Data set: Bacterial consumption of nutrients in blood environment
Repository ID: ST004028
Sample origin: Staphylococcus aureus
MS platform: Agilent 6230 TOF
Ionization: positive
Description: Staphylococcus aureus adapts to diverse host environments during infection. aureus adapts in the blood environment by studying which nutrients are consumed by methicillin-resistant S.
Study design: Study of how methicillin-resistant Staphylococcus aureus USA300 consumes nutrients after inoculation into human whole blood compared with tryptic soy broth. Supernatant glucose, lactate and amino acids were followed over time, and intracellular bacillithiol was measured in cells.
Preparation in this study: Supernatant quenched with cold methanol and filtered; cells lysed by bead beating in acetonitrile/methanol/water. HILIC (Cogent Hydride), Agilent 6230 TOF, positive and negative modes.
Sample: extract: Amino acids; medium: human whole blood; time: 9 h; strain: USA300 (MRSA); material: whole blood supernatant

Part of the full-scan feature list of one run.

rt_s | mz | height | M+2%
733 | 226.094 | 1.4e5 | -
733 | 168.053 | 1.1e5 | -
733 | 127.029 | 1.0e5 | -
735 | 315.028 | 6.8e4 | -
735 | 176.042 | 4.3e4 | -
735 | 91.510 | 4.2e4 | -
737 | 231.108 | 7.6e4 | -
737 | 135.015 | 4.4e4 | -
737 | 193.059 | 4.2e4 | -
738 | 184.550 | 5.7e4 | -
739 | 185.068 | 2.9e5 | -
739 | 243.105 | 1.8e5 | -
739 | 245.116 | 7.9e4 | -
739 | 214.095 | 6.2e4 | -
739 | 187.074 | 5.6e4 | -
739 | 228.101 | 5.5e4 | -
739 | 147.101 | 4.3e4 | -
744 | 122.548 | 8.4e4 | -
745 | 201.047 | 9.6e5 | -
745 | 242.074 | 8.8e5 | -
745 | 184.031 | 3.6e5 | -
745 | 84.960 | 1.6e5 | -
745 | 230.074 | 1.3e5 | -
745 | 213.056 | 8.6e4 | -
745 | 61.008 | 5.7e4 | -
745 | 221.561 | 4.8e4 | -
745 | 272.965 | 4.7e4 | -
745 | 115.044 | 3.9e4 | -
745 | 203.059 | 3.8e4 | -
745 | 317.131 | 3.7e4 | -
746 | 259.089 | 1.0e6 | -
746 | 143.003 | 6.4e5 | 3
746 | 225.058 | 3.8e5 | -
746 | 244.095 | 1.2e5 | -
746 | 331.006 | 1.0e5 | -
746 | 208.044 | 8.2e4 | -
746 | 192.540 | 7.9e4 | -
746 | 125.987 | 7.2e4 | -
746 | 313.991 | 5.6e4 | -
746 | 227.088 | 4.7e4 | -
